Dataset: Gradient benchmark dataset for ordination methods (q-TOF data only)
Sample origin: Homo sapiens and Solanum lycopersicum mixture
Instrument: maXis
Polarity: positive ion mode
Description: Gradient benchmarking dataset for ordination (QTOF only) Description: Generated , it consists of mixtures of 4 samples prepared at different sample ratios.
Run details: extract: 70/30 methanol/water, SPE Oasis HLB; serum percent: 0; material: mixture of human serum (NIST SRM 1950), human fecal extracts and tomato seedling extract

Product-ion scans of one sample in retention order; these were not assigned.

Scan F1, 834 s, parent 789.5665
[109.1023, 0.011] [184.0729, 0.201] [185.0777, 0.022] [339.2890, 0.012] [357.2806, 0.012] [358.2889, 0.022] [397.2693, 0.055] [398.2697, 0.027] [415.2799, 0.058] [416.2876, 0.031] [647.4437, 0.010] [786.5932, 0.011] [787.1726, 0.012] [789.5637, 1.000]

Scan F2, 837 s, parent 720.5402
[121.1040, 0.017] [136.0787, 0.016] [177.1137, 0.015] [184.0764, 0.054] [203.0448, 0.015] [209.1638, 0.016] [283.1079, 0.018] [349.1331, 0.015] [385.1609, 0.019] [435.2734, 0.059] [717.5311, 0.053] [718.4232, 0.020] [718.5443, 0.031] [720.5367, 1.000]

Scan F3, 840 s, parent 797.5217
[184.0728, 0.157] [431.1977, 0.051] [451.2097, 0.046] [519.2876, 0.094] [538.5289, 0.050] [655.5543, 0.047] [795.5065, 0.111] [797.5156, 1.000]

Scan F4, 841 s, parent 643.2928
[137.0623, 0.063] [159.1187, 0.033] [177.1735, 0.039] [227.1226, 0.039] [329.2401, 0.034] [360.1481, 0.034] [519.3958, 0.042] [539.2734, 0.044] [641.5121, 0.040] [643.2889, 1.000]

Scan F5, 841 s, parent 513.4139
[256.2629, 0.215] [274.2707, 0.038] [283.2639, 0.250] [284.2742, 0.055] [285.2802, 0.035] [359.1259, 0.036] [513.4117, 1.000]

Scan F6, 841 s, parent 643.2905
[133.0973, 0.021] [171.1198, 0.020] [225.0832, 0.016] [309.1694, 0.024] [333.2047, 0.044] [361.2260, 0.026] [389.2414, 0.015] [484.2081, 0.015] [527.7350, 0.016] [539.2508, 0.025] [543.3876, 0.016] [583.2721, 0.015] [594.6979, 0.018] [643.2892, 1.000]

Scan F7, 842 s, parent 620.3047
[393.9706, 0.045] [455.9879, 0.040] [460.2249, 0.070] [461.2321, 0.089] [475.9950, 0.049] [477.9893, 0.084] [533.2552, 0.068] [540.0064, 0.217] [558.0168, 0.074] [561.2852, 1.000] [562.2879, 0.341] [563.2911, 0.052] [593.2755, 0.138] [594.2796, 0.052]

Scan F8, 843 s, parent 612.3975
[119.0879, 0.065] [121.0991, 0.053] [182.0493, 1.000] [183.0546, 0.123] [194.0502, 0.160] [196.0648, 0.343] [250.1122, 0.286] [251.1196, 0.080] [496.3084, 0.053] [544.3301, 0.426] [545.3342, 0.128] [556.3290, 0.237] [557.3340, 0.150] [612.3937, 0.378]

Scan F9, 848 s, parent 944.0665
[97.0280, 0.310] [261.2208, 0.400] [313.2736, 1.000] [335.2579, 0.857] [336.2610, 0.230] [475.3298, 0.226] [497.3113, 0.282] [549.2624, 0.205] [809.4707, 0.642] [810.4648, 0.263] [811.4669, 0.287] [939.5860, 0.201] [940.5867, 0.586] [941.5973, 0.348]

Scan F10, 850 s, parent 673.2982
[184.0733, 0.111] [279.1917, 0.039] [335.1825, 0.049] [509.2005, 0.063] [527.2095, 0.132] [542.2391, 0.073] [543.2326, 0.074] [641.2740, 0.102] [642.2842, 0.188] [643.2870, 0.154] [644.3018, 0.084] [670.4953, 0.064] [671.4718, 0.126] [673.3016, 1.000]

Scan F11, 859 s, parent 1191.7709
[261.2195, 0.170] [333.1403, 0.068] [335.1492, 0.215] [335.2570, 0.636] [336.2615, 0.191] [337.1459, 0.073] [497.2523, 0.067] [497.3088, 1.000] [498.3133, 0.265] [571.2399, 0.079] [803.9825, 0.074] [831.4488, 0.318] [832.4565, 0.209] [833.4561, 0.183]

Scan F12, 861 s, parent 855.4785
[119.0881, 0.042] [167.1140, 0.043] [243.0668, 0.046] [259.2099, 0.044] [283.0162, 0.082] [519.2950, 0.129] [797.4139, 0.056] [797.5160, 1.000] [798.5150, 0.425] [799.5145, 0.109] [799.5676, 0.066] [853.5893, 0.073]

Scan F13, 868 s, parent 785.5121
[149.1353, 0.024] [184.0735, 1.000] [185.0760, 0.083] [186.0772, 0.022] [195.0009, 0.021] [335.2573, 0.025] [464.2865, 0.047] [507.2815, 0.022] [507.3098, 0.027] [519.2971, 0.021] [785.5197, 0.242]

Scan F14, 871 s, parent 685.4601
[95.0883, 0.069] [171.1100, 0.046] [245.2286, 0.069] [264.2717, 0.058] [313.2694, 0.079] [337.2666, 0.079] [349.1975, 0.461] [350.2000, 0.052] [405.2247, 0.228] [406.2335, 0.067] [571.4084, 0.053] [575.4938, 0.267] [576.4983, 0.082] [685.4669, 1.000]

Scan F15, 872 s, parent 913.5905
[163.0663, 0.052] [197.0724, 0.050] [277.2153, 0.048] [313.2711, 0.058] [459.0562, 0.046] [657.3517, 0.067] [659.3728, 0.092] [913.5824, 1.000]

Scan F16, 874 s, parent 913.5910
[233.1711, 0.044] [435.2223, 0.036] [607.2610, 0.026] [657.3442, 0.089] [659.3593, 0.121] [751.5566, 0.032] [913.5813, 1.000]

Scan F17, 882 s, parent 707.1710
[184.0759, 0.103] [285.0101, 0.055] [287.0050, 0.046] [299.0606, 0.083] [301.0624, 0.075] [355.0706, 0.095] [356.0686, 0.097] [357.0677, 0.137] [358.0687, 0.063] [359.0270, 0.063] [360.0300, 0.042] [361.0249, 0.071] [373.1013, 0.043] [707.1685, 1.000]

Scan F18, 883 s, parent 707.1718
[223.0649, 0.053] [225.0547, 0.034] [285.0092, 0.049] [299.0620, 0.064] [300.0619, 0.036] [301.0583, 0.056] [355.0709, 0.081] [356.0704, 0.091] [357.0691, 0.106] [358.0701, 0.032] [359.0326, 0.033] [360.0291, 0.039] [361.0266, 0.065] [707.1691, 1.000]

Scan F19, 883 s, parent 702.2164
[223.0638, 0.405] [225.0431, 0.214] [281.0507, 0.108] [285.0094, 0.331] [299.0606, 0.529] [300.0631, 0.138] [341.0187, 0.131] [355.0697, 1.000] [356.0706, 0.293] [357.0685, 0.180] [359.0285, 0.402] [360.0278, 0.130] [371.1023, 0.180] [429.0885, 0.173]

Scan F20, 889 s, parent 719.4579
[137.0598, 0.249] [138.0587, 0.059] [184.0755, 0.090] [231.1706, 0.284] [249.1826, 0.191] [277.1802, 1.000] [278.1819, 0.275] [295.1880, 0.086] [313.2741, 0.091] [351.2234, 0.134] [589.4450, 0.397] [590.4478, 0.248] [609.4494, 0.095] [688.3770, 0.057]

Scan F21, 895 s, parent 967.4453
[341.0132, 0.034] [355.0771, 0.072] [356.0734, 0.040] [359.0276, 0.048] [519.2944, 0.064] [521.3063, 0.067] [685.3759, 0.036] [799.4068, 0.035] [799.5306, 1.000] [800.5391, 0.284] [801.5316, 0.209] [965.6349, 0.133]

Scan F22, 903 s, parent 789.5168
[184.0728, 0.757] [185.0775, 0.144] [262.2541, 0.090] [441.3806, 0.061] [511.2984, 0.093] [533.2697, 0.146] [534.2766, 0.123] [608.5689, 0.080] [609.5729, 0.063] [613.4625, 0.094] [614.4928, 0.070] [661.4836, 0.072] [787.5235, 0.345] [789.5121, 1.000]

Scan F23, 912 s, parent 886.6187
[129.0972, 0.036] [196.0582, 0.046] [241.1881, 0.037] [323.2709, 0.090] [324.2757, 0.064] [341.2811, 0.103] [357.2800, 0.140] [358.2822, 0.079] [492.3125, 0.060] [494.3245, 1.000] [495.3264, 0.262] [496.3340, 0.068] [850.5850, 0.046]

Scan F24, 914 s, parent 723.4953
[439.2026, 0.057] [495.2655, 0.228] [496.2689, 0.067] [551.3292, 0.165] [552.3302, 0.057] [607.3909, 0.160] [608.3967, 0.039] [663.4508, 0.070] [664.4568, 0.030] [685.4343, 1.000] [686.4381, 0.220]

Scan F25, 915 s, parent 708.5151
[184.0722, 0.057] [383.1416, 0.050] [439.2018, 0.195] [495.2658, 0.872] [496.2693, 0.286] [497.2734, 0.057] [551.3268, 1.000] [552.3284, 0.352] [553.3285, 0.069] [598.4847, 0.049] [607.3902, 0.898] [608.3944, 0.279] [663.4548, 0.348] [664.4613, 0.256]

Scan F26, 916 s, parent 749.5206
[179.1125, 0.052] [184.0726, 0.066] [227.1393, 0.059] [313.2765, 0.059] [493.2354, 0.094] [493.2761, 0.211] [494.2893, 0.055] [495.2664, 0.082] [497.3076, 0.077] [607.3779, 0.090] [607.4472, 0.073] [609.4973, 0.056] [647.4130, 0.052] [749.5178, 1.000]

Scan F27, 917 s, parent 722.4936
[439.2025, 0.083] [495.2664, 0.419] [496.2695, 0.126] [497.2672, 0.025] [551.3275, 0.436] [552.3317, 0.132] [553.3372, 0.032] [607.3901, 0.322] [608.3927, 0.128] [609.3989, 0.039] [663.4514, 0.159] [664.4594, 0.072] [685.4357, 1.000]

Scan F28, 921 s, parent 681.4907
[113.0595, 0.086] [301.2535, 0.172] [319.2627, 0.058] [439.2011, 0.183] [440.2079, 0.104] [495.2667, 1.000] [496.2684, 0.326] [497.2772, 0.063] [551.3282, 0.768] [552.3321, 0.273] [607.3920, 0.536] [608.3936, 0.214] [663.4514, 0.297] [664.4589, 0.123]

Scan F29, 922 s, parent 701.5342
[125.0200, 0.024] [184.0733, 0.021] [323.2552, 0.054] [401.2660, 1.000] [402.2688, 0.217] [403.2741, 0.049] [495.2730, 0.024] [551.3242, 0.023] [698.5328, 0.039] [699.5601, 0.036] [701.5332, 0.719]

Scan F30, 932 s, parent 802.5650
[139.0895, 0.141] [184.0738, 0.161] [337.2798, 0.127] [349.1914, 0.112] [497.3175, 0.146] [519.2950, 1.000] [520.2953, 0.126] [521.3015, 0.640] [522.3163, 0.140] [523.3275, 0.533] [524.3268, 0.120] [685.4465, 0.228] [696.3036, 0.140] [800.5150, 0.112]
